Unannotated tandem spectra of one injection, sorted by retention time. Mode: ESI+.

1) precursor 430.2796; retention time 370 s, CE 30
peak_mz	rel. int.
88.1121	1.00
408.7839	0.35
195.8570	0.35
204.8521	0.31
228.1237	0.30

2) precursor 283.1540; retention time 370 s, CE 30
peak_mz	rel. int.
283.1508	1.00
104.9922	0.71
123.0801	0.68
150.8803	0.63
279.7992	0.55
199.2040	0.52

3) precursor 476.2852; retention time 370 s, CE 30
peak_mz	rel. int.
59.0603	1.00
88.1121	0.85
102.1278	0.51
211.1730	0.51
298.1321	0.51
99.0438	0.49
219.0902	0.48
260.1098	0.43

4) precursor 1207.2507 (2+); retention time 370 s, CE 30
peak_mz	rel. int.
1207.2554	1.00
216.1228	0.67
166.1585	0.18
298.2001	0.18
202.1068	0.17
285.1813	0.17
499.3018	0.16
581.3836	0.11
2116.2786	0.10
1100.1986	0.10
2117.2830	0.10
782.4764	0.09
1548.9183	0.09
485.2846	0.09
2115.3179	0.09
1065.6595	0.08
858.0478	0.07
284.1854	0.07
674.9195	0.07
864.5650	0.07
1832.1267	0.07
768.4674	0.06

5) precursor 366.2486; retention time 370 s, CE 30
peak_mz	rel. int.
97.0501	1.00
74.8983	0.94
295.8348	0.89
95.0165	0.88

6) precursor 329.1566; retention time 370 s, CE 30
peak_mz	rel. int.
255.1208	1.00
153.0112	0.98
81.7757	0.96
80.5682	0.81
76.7881	0.80

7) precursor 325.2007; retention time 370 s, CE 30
peak_mz	rel. int.
104.8537	1.00
50.4875	0.88

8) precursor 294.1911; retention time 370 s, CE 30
peak_mz	rel. int.
51.1376	1.00
278.1699	0.90
86.4764	0.85

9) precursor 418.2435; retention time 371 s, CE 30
peak_mz	rel. int.
88.1119	1.00
59.0603	0.44
97.0646	0.39
136.9471	0.34
392.8086	0.34
330.8403	0.30

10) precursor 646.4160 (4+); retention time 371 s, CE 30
peak_mz	rel. int.
646.4175	1.00
216.1227	0.34
202.1075	0.27
391.7443	0.19
334.7291	0.17
285.1828	0.16
284.1856	0.15
485.2865	0.13
476.3170	0.13
567.3690	0.12
284.6828	0.11
601.3926	0.11
426.2701	0.10
533.3339	0.10
325.7229	0.10
184.1699	0.10
585.3744	0.09
476.8148	0.08
916.5661	0.08
699.4161	0.07
762.1591	0.07
477.9778	0.07

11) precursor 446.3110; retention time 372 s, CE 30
peak_mz	rel. int.
88.1121	1.00
111.3965	0.31
102.1276	0.28
81.5131	0.26
386.5127	0.24
209.5892	0.23

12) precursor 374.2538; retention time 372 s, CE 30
peak_mz	rel. int.
88.1120	1.00
59.0603	0.57
93.0678	0.48
62.9002	0.44

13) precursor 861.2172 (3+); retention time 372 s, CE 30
peak_mz	rel. int.
861.2230	1.00
216.1228	0.44
202.1068	0.30
184.1693	0.27
285.1810	0.20
184.0734	0.16
485.2871	0.15
476.3167	0.15
790.1799	0.14
284.1856	0.13
533.3334	0.12
768.4588	0.12
426.2733	0.12
298.2007	0.11
325.7231	0.11
761.1539	0.11
567.3640	0.11
1143.2346	0.10
375.7652	0.09
568.3632	0.09
868.5581	0.09
618.4138	0.09

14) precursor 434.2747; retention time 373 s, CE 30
peak_mz	rel. int.
59.0604	1.00
88.1122	0.95
99.0440	0.52
74.0961	0.48
169.0856	0.39
229.1593	0.38

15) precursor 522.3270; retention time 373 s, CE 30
peak_mz	rel. int.
88.1117	1.00
247.6924	0.47
97.0647	0.40
79.5758	0.39
148.0722	0.39
158.3477	0.35

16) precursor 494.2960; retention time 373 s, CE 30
peak_mz	rel. int.
59.0603	1.00
117.0568	0.49
115.0758	0.45
68.0477	0.45

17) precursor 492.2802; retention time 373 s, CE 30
peak_mz	rel. int.
59.0603	1.00
102.1273	0.82
88.1119	0.66
73.8775	0.45

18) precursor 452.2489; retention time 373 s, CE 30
peak_mz	rel. int.
89.0591	1.00
99.0443	1.00
123.0797	0.84
101.1115	0.81

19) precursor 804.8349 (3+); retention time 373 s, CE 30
peak_mz	rel. int.
184.0732	1.00
216.1228	0.77
804.8412	0.43
202.1073	0.25
533.3316	0.16
1058.6598	0.13
485.2851	0.12
1058.1556	0.12
733.7943	0.11
1265.7666	0.10
982.5913	0.09
166.1591	0.09
298.2017	0.09
285.1806	0.09
768.4642	0.09
185.0753	0.09
284.1863	0.08
499.3027	0.08
699.4067	0.08
391.7414	0.08
1059.1517	0.08
733.4652	0.07

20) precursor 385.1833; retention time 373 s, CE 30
peak_mz	rel. int.
109.0648	1.00
97.0649	0.99
88.1122	0.88
123.0413	0.88
59.0604	0.79
365.7463	0.77
137.0583	0.74
145.0555	0.71

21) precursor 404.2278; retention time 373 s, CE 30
peak_mz	rel. int.
88.1118	1.00
123.0806	0.77
133.0033	0.50
67.8907	0.49
59.0604	0.43
243.8708	0.42

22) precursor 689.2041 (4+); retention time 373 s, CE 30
peak_mz	rel. int.
689.2022	1.00
325.7214	0.51
202.1076	0.49
860.0329	0.44
476.3209	0.42
859.5548	0.38
334.7318	0.31
476.8230	0.31
493.6724	0.28
506.9987	0.27
534.0292	0.26

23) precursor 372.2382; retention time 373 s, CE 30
peak_mz	rel. int.
88.1120	1.00
353.4113	0.41
96.0886	0.38
83.1047	0.37
50.0315	0.33

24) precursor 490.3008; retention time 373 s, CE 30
peak_mz	rel. int.
88.1122	1.00
59.0603	0.89
245.0662	0.35
300.7394	0.32
250.8800	0.31

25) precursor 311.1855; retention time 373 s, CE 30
peak_mz	rel. int.
123.0416	1.00
277.0039	0.69
100.9287	0.67
97.1012	0.67

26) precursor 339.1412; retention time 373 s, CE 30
peak_mz	rel. int.
256.2633	1.00
314.9666	0.94
55.9483	0.90
300.8993	0.86
82.9273	0.72

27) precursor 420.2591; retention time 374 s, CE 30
peak_mz	rel. int.
59.0603	1.00
102.1267	0.54
72.0890	0.54
319.7413	0.52
157.0441	0.49
64.0503	0.47
80.0114	0.47

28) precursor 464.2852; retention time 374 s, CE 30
peak_mz	rel. int.
88.1123	1.00
59.0603	0.89
115.0760	0.77
72.0286	0.66

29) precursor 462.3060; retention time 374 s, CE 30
peak_mz	rel. int.
88.1119	1.00
59.0604	0.59
99.0440	0.58
65.8819	0.54
139.9514	0.51
431.8175	0.50
294.1418	0.47
63.9908	0.44
363.8829	0.44

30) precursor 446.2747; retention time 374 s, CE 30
peak_mz	rel. int.
88.1120	1.00
124.9070	0.30
70.3550	0.29
57.6660	0.28
51.3338	0.27

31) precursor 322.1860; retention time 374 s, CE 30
peak_mz	rel. int.
314.2000	1.00
72.0565	0.91
191.9399	0.81
82.0467	0.80

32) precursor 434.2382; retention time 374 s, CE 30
peak_mz	rel. int.
88.1119	1.00
59.0604	0.95
74.0963	0.43
97.0648	0.42
212.2675	0.36
429.3058	0.35
136.1472	0.34
144.0257	0.34

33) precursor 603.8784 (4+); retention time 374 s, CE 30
peak_mz	rel. int.
216.1229	1.00
603.8771	0.98
391.7444	0.52
202.1077	0.50
284.6847	0.48
550.3522	0.32
550.6006	0.31
485.2850	0.30
699.4022	0.27
284.1859	0.26
550.8502	0.25
775.4700	0.23
285.1854	0.23
473.3056	0.22
544.6758	0.22
325.7237	0.20
774.9763	0.20
426.2711	0.18
406.2678	0.18
982.5692	0.17
291.1944	0.16
705.7736	0.16

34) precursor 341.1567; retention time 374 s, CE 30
peak_mz	rel. int.
341.1566	1.00
93.9886	0.40
209.0793	0.38
265.1113	0.32
51.0739	0.29
53.9589	0.28

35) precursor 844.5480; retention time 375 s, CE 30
peak_mz	rel. int.
661.4811	1.00
184.0731	0.59
785.4754	0.25
662.4834	0.09
146.9815	0.09
844.5408	0.06
185.0776	0.03
247.1643	0.02

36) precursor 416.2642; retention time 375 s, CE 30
peak_mz	rel. int.
88.1121	1.00
59.0602	0.57
91.8618	0.35
166.7648	0.34
59.6705	0.32
67.4644	0.31

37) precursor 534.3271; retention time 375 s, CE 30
peak_mz	rel. int.
59.0603	1.00
88.1120	0.53
445.6949	0.36
209.1355	0.36
375.2681	0.35
123.1178	0.34
123.0799	0.32

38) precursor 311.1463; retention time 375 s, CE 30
peak_mz	rel. int.
311.1480	1.00
165.9929	0.49
161.9721	0.47

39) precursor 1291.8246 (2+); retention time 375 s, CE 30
peak_mz	rel. int.
1291.8292	1.00
184.1694	0.25
285.1811	0.18
216.1230	0.14
298.2021	0.12
202.1075	0.12
367.2599	0.08
385.2711	0.08
499.3028	0.07
568.3615	0.07
1184.7703	0.06
485.2890	0.06
768.4648	0.05
467.3468	0.05
1141.2356	0.05
750.5005	0.05
284.1859	0.05
650.4368	0.05
851.5424	0.04
2285.4543	0.04
581.3800	0.04
999.6447	0.04

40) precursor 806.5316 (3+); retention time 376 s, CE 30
peak_mz	rel. int.
184.0731	1.00
806.5284	0.24
747.4600	0.14
623.4639	0.14
216.1232	0.09
734.4664	0.05
202.1069	0.05
185.0772	0.03
298.1995	0.03
1059.6517	0.03
285.1833	0.02
533.8350	0.02
667.4304	0.02
568.3692	0.02
748.4650	0.02
485.2857	0.02

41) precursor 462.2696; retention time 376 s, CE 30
peak_mz	rel. int.
99.0440	1.00
88.1119	0.99
102.1278	0.81
59.0604	0.68
159.0655	0.62
148.9289	0.56
183.1025	0.45
442.8608	0.44

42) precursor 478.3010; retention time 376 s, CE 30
peak_mz	rel. int.
88.1119	1.00
59.0604	0.36
70.6569	0.15
56.9910	0.14
164.5877	0.14
74.2579	0.12

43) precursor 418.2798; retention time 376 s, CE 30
peak_mz	rel. int.
59.0604	1.00
88.1118	0.74
74.0964	0.40
337.2802	0.34

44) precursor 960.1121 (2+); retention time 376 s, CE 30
peak_mz	rel. int.
942.6248	1.00
942.1251	0.91
943.1237	0.52
166.1589	0.27
1718.0894	0.17
367.2597	0.13
1719.0623	0.13
385.2686	0.08
943.6205	0.08
284.1855	0.08
202.1064	0.08
1720.0985	0.07
850.5449	0.06
649.9442	0.05
1434.9104	0.05
650.4405	0.05
285.1828	0.05
1051.6390	0.04
1701.0896	0.04
668.4500	0.04
1700.1031	0.04
467.3485	0.04

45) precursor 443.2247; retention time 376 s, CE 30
peak_mz	rel. int.
59.0603	1.00
391.7299	0.50
68.0253	0.46
145.0757	0.45
223.0954	0.42
65.9422	0.37

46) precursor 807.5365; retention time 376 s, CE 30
peak_mz	rel. int.
184.0732	1.00
185.0761	0.09
624.4650	0.08
86.0965	0.04
625.4822	0.03
748.4545	0.03
807.5408	0.03
623.4662	0.02

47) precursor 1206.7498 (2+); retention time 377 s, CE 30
peak_mz	rel. int.
1206.7542	1.00
216.1228	0.90
298.2014	0.57
285.1813	0.46
166.1589	0.41
202.1073	0.31
581.3806	0.24
499.3014	0.22
1100.1870	0.20
367.2610	0.19
485.2838	0.18
2116.3071	0.17
674.9212	0.16
568.3621	0.16
782.4806	0.16
284.1851	0.16
864.5534	0.15
999.6415	0.14
999.1425	0.14
768.4641	0.14
1832.1324	0.14
1548.9379	0.13

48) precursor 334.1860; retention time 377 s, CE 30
peak_mz	rel. int.
97.0647	1.00
113.0598	0.95
131.0705	0.73
101.0596	0.65
115.0750	0.65
99.0434	0.58
111.0806	0.58
123.0808	0.50
57.0335	0.48
292.8306	0.47
166.0267	0.38
116.8415	0.36
260.9268	0.34

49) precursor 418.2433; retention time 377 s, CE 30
peak_mz	rel. int.
88.1117	1.00
59.0603	0.81
97.0643	0.60
142.1213	0.35
72.0765	0.33

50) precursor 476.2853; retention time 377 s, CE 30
peak_mz	rel. int.
59.0605	1.00
88.1118	0.82
60.9194	0.42
102.1278	0.40
415.8580	0.38

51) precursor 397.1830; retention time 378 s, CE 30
peak_mz	rel. int.
209.0788	1.00
368.0781	0.59
132.9966	0.55
125.0617	0.53
289.1689	0.50

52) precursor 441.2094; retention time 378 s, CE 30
peak_mz	rel. int.
59.0603	1.00
123.0418	0.60
291.8573	0.51
79.1083	0.42

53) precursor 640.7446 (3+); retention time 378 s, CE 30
peak_mz	rel. int.
628.7546	1.00
628.4186	0.93
629.0889	0.30
202.1079	0.25
485.2947	0.24
860.0490	0.24
166.1591	0.16
859.5485	0.16
860.5468	0.15
851.5369	0.14
367.2599	0.13
284.1847	0.12
184.0735	0.12
850.5443	0.11
640.7488	0.10
329.8613	0.10
784.2409	0.09
467.3084	0.09
567.3608	0.09
150.7236	0.08
810.2405	0.08
179.9984	0.08

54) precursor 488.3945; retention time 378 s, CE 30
peak_mz	rel. int.
88.1122	1.00
59.0603	0.64
102.1276	0.43
97.0650	0.40
335.3080	0.36
269.8570	0.30

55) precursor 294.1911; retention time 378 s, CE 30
peak_mz	rel. int.
274.5225	1.00
102.2531	0.95
53.9186	0.92
63.6253	0.88
54.8799	0.85
55.4792	0.84

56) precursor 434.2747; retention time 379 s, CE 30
peak_mz	rel. int.
88.1120	1.00
59.0604	0.63
74.0963	0.53
97.0645	0.43
425.4650	0.39
390.1725	0.36
118.8735	0.33

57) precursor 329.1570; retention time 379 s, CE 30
peak_mz	rel. int.
329.1580	1.00
137.0578	0.71
255.1222	0.60
197.0808	0.52
119.9210	0.49
138.0073	0.47

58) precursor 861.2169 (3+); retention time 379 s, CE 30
peak_mz	rel. int.
184.0728	1.00
861.2266	0.51
285.1819	0.20
1484.7548	0.19
574.3642	0.17
231.8834	0.16
568.3605	0.16
352.2792	0.14
342.5256	0.14
555.8619	0.14
226.6585	0.13

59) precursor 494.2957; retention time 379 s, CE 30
peak_mz	rel. int.
59.0606	1.00
102.7614	0.83
58.6684	0.76
64.7196	0.75

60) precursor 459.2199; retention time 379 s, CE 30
peak_mz	rel. int.
59.0603	1.00
124.0780	0.37
119.3634	0.36
278.8795	0.35

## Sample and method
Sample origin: Caenorhabditis elegans
Instrument: Thermo Orbitrap ID-X Tribrid
Medium: NGM plates with OP50, 51 mM NaCl
Time: day 1 adult
Method: positive mode lipidomics, C18
Genotype: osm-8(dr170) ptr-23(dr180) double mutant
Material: whole worms (day 1 adults)
Sample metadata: sample source: C.Elegans tissue
Dataset: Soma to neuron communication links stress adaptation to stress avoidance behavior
